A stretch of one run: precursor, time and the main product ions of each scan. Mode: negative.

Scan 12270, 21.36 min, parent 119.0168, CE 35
```text
59.0135 999
```

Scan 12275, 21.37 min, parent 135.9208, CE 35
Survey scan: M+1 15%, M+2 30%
```text
53.0691 125
61.9881 999
107.0496 142
113.0918 140
117.9634 119
```

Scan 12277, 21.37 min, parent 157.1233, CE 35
```text
59.0135 999
```

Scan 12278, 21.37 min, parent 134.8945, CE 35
```text
58.9672 230
59.0134 407
68.9632 239
99.9253 355
134.8940 999
```

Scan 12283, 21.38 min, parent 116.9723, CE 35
```text
55.2261 377
56.3328 405
58.5606 404
59.0135 999
60.5463 373
65.2213 394
66.3243 361
72.8957 349
82.4056 386
91.2794 392
91.3328 382
```

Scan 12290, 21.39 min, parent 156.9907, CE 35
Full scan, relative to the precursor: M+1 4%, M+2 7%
```text
59.0135 999
```

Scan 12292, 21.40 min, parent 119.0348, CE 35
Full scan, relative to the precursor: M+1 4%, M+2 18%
```text
59.0135 999
```

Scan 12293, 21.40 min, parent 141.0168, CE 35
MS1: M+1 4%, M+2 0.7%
```text
59.0135 999
```

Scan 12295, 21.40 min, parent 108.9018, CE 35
```text
55.0308 827
84.0936 906
91.0653 999
97.0829 840
```

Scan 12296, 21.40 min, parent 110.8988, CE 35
```text
54.0108 905
57.0438 929
88.0214 889
108.8955 999
```

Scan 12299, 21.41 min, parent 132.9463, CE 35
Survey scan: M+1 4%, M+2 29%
```text
53.3397 180
57.5835 187
59.0135 999
60.2691 172
60.4039 188
63.2390 200
63.4385 251
72.5639 204
113.9383 190
128.3973 206
```

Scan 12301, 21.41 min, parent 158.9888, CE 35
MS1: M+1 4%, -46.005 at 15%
```text
59.0135 999
60.9927 45
61.0176 38
```

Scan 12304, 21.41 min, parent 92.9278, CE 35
```text
65.0141 999
65.3417 477
76.3811 403
77.1726 400
```

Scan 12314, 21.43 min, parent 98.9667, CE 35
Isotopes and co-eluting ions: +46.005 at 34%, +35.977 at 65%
```text
50.4959 214
50.7499 221
60.9928 999
64.8876 252
72.7083 204
93.8033 205
```

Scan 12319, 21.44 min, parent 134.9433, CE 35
```text
59.0134 999
88.0593 760
96.9644 564
99.0555 729
99.9252 861
107.0497 681
```

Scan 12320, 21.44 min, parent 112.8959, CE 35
```text
53.4418 508
53.5294 632
57.3539 605
63.5209 640
68.9953 999
72.7580 642
79.4642 699
80.9115 708
81.8094 559
91.2523 582
103.3674 641
107.8546 640
```

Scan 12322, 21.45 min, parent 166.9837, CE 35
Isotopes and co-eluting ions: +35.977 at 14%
```text
51.0477 769
55.9038 611
82.0074 699
89.0477 894
120.9414 902
121.8508 701
125.0910 684
138.9517 999
139.8747 727
148.9724 974
149.9984 960
157.9026 745
166.9828 770
```

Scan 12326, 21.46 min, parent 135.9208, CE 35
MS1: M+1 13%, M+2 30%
```text
50.5821 118
53.1555 112
56.3985 137
59.5945 131
61.9880 999
68.0524 143
71.5049 112
74.5414 133
107.0498 133
120.4787 102
```

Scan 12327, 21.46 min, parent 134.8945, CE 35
```text
59.0134 427
61.9259 194
90.9354 193
91.9956 187
99.9256 444
107.0496 195
118.0206 190
134.8942 999
```

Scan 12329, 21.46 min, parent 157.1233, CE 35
```text
59.0135 999
```

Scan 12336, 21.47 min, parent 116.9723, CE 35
```text
59.0134 987
59.2147 291
60.4569 300
68.3925 296
71.3783 308
77.7350 354
84.9905 358
92.6385 382
99.9252 999
```

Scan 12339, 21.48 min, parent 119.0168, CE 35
```text
59.0135 999
```

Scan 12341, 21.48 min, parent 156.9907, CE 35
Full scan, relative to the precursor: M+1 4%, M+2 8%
```text
59.0135 999
```

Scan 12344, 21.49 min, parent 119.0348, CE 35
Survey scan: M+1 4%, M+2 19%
```text
59.0135 999
```

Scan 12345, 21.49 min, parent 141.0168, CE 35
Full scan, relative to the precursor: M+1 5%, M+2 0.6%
```text
59.0135 999
```

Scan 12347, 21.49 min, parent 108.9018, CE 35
```text
70.5651 999
89.6398 867
94.0955 928
97.6984 972
97.8415 810
```

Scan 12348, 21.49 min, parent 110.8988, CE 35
```text
58.0531 904
69.4908 841
96.1048 939
97.2263 894
105.9809 999
```

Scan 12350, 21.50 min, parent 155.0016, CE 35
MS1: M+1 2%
```text
59.0135 999
```

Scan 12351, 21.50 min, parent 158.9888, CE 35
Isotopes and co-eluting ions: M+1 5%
```text
59.0135 999
60.0168 31
60.9926 41
61.0176 44
```

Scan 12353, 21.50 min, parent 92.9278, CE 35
```text
59.0134 482
65.0141 999
65.9981 330
75.8936 364
82.9642 303
```

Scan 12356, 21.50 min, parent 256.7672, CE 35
```text
59.0135 926
69.0119 160
103.0476 151
108.9016 999
148.0531 166
149.9776 157
149.9898 216
150.0146 200
150.0210 146
150.0798 160
165.0361 170
178.9481 149
215.9935 174
```

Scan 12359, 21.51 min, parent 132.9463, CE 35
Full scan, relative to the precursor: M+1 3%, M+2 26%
```text
50.5836 250
52.8721 202
59.0135 999
64.6746 190
64.8058 187
68.7468 233
72.8749 210
78.9925 188
88.7368 202
90.7564 210
97.6084 202
98.7690 207
114.5400 184
```

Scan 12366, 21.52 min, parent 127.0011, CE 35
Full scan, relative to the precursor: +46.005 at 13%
```text
59.0135 999
64.9023 147
66.0535 118
86.9667 141
99.0351 129
```

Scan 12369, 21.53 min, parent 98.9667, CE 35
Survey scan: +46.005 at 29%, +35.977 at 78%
```text
50.2294 229
50.7433 261
52.3011 246
54.2377 295
60.9926 999
65.6311 265
65.9755 283
92.1193 280
94.2505 248
```

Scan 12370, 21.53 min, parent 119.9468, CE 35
```text
59.0135 999
60.0168 70
```

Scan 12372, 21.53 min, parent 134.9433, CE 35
```text
55.8256 476
60.9928 479
63.2739 493
83.6042 436
99.9252 999
117.7688 508
```

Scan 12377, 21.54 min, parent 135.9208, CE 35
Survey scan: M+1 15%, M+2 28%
```text
53.0272 157
61.9880 999
129.9418 134
```

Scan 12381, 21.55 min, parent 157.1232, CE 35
```text
59.0135 999
```

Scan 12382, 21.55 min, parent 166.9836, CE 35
```text
50.0266 646
60.0205 509
63.8961 666
148.9725 999
```

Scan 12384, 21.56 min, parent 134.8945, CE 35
```text
59.0134 315
65.0140 201
107.0494 210
132.0056 194
134.8941 999
```

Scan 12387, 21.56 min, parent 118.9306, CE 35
```text
59.0135 999
```

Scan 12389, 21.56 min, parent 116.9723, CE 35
```text
59.0134 747
61.0376 239
61.9000 302
76.0261 248
99.9252 999
```

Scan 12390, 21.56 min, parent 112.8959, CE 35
```text
53.4668 766
59.0212 661
63.3731 690
68.9952 999
75.2426 728
77.8070 705
85.2731 696
95.9396 819
107.6291 668
```

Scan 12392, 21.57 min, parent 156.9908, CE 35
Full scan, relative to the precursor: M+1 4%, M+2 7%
```text
59.0135 999
```

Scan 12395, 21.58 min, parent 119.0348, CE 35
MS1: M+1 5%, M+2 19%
```text
59.0135 999
```

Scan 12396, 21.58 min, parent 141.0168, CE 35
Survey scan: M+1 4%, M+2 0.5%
```text
59.0135 999
```

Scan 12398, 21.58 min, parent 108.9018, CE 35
```text
51.2769 999
51.9357 861
55.0301 818
77.5792 800
87.1755 998
91.6580 882
91.7834 828
100.9529 859
```

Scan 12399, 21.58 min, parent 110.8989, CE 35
```text
53.7338 963
65.5789 994
67.5329 809
69.3502 999
73.7553 996
82.0488 756
83.8822 861
85.7322 834
103.4148 926
103.7119 949
```

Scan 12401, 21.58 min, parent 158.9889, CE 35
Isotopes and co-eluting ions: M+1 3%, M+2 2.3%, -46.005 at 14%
```text
59.0135 999
61.0176 46
```

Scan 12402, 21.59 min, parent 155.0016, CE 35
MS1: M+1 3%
```text
59.0135 999
```

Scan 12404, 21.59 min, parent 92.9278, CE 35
```text
59.0134 862
65.0141 999
65.9981 638
72.0359 407
76.0609 505
76.9740 444
```

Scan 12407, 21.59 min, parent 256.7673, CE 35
```text
58.0809 129
59.0135 852
108.9016 999
122.9577 125
138.9192 135
149.9532 122
149.9699 134
149.9826 121
185.0400 115
```

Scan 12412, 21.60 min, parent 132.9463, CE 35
```text
59.0134 999
64.7727 252
68.3470 223
78.8905 292
88.3463 218
101.2549 230
127.0289 249
130.7193 234
```

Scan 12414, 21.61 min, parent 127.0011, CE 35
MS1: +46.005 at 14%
```text
50.1579 128
51.6154 130
58.3858 131
58.4790 137
59.0135 999
```

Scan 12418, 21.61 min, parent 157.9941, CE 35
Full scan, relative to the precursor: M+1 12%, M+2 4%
```text
59.0135 999
60.0169 278
```

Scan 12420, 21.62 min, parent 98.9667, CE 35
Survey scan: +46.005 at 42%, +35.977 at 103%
```text
50.6646 327
57.9524 344
60.3005 335
60.3587 325
60.9926 999
76.2795 374
92.2056 406
```

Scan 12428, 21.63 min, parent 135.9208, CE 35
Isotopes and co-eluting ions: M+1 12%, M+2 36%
```text
61.9881 999
66.9704 121
69.0099 109
107.0497 140
```

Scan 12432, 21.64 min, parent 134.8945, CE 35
```text
58.0561 165
59.0133 207
99.9249 188
115.9658 164
120.1224 155
131.1368 156
134.8942 999
```

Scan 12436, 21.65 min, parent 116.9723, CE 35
```text
59.0133 534
62.9389 252
67.0520 257
81.0162 252
86.0586 290
97.9962 285
99.9253 999
```

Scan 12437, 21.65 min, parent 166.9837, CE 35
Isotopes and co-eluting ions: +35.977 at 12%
```text
80.9980 726
93.0487 679
110.0972 695
114.8710 725
138.9519 999
148.9726 996
```

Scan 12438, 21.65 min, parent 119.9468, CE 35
```text
59.0135 999
60.0168 68
```

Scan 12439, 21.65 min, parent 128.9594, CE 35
```text
89.0289 817
89.9189 955
105.0295 914
106.8737 966
127.0707 999
```

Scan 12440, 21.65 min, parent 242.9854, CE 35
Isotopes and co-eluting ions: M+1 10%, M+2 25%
```text
59.0135 999
```

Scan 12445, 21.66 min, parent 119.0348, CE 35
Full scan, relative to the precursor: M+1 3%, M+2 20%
```text
59.0135 999
```

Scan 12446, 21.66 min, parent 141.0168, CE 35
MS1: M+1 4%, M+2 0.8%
```text
59.0135 999
```

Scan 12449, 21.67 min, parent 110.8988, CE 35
```text
66.0891 880
69.3634 999
96.1897 865
107.2996 932
```

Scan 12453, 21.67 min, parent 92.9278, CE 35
```text
59.0134 999
65.0141 959
65.9981 555
```

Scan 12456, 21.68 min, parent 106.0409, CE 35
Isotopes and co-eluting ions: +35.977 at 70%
```text
54.0590 150
56.0036 145
59.0135 999
65.0141 189
```

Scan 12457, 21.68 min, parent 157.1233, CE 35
```text
59.0135 999
```

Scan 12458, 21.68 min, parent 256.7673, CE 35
```text
59.0136 674
108.9015 999
149.9797 175
149.9982 126
150.0168 146
178.9831 151
186.0991 124
199.9061 118
211.2676 116
211.9460 130
231.2867 158
```

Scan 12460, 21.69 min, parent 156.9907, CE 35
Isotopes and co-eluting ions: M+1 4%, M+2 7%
```text
59.0135 999
```

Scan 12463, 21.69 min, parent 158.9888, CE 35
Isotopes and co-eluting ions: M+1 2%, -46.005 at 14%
```text
59.0135 999
61.0176 51
```

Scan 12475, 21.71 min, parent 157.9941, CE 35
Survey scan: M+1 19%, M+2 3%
```text
59.0135 999
60.0169 309
```

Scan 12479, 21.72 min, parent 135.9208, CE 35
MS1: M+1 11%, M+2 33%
```text
50.8539 143
51.0453 107
51.2031 114
51.5716 106
53.4376 124
61.9881 999
64.7239 132
70.0205 104
89.3468 128
124.3301 117
131.7229 114
```

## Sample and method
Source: Vibrio cholerae
Mass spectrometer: Thermo Fusion Orbitrap
Study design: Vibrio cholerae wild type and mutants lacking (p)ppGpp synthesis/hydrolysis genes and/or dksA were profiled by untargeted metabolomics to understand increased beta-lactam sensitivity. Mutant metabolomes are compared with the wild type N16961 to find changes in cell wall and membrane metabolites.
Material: bacterial cells
Method: hilic neg
Genotype: wild type
Strain: N16961 background
Title: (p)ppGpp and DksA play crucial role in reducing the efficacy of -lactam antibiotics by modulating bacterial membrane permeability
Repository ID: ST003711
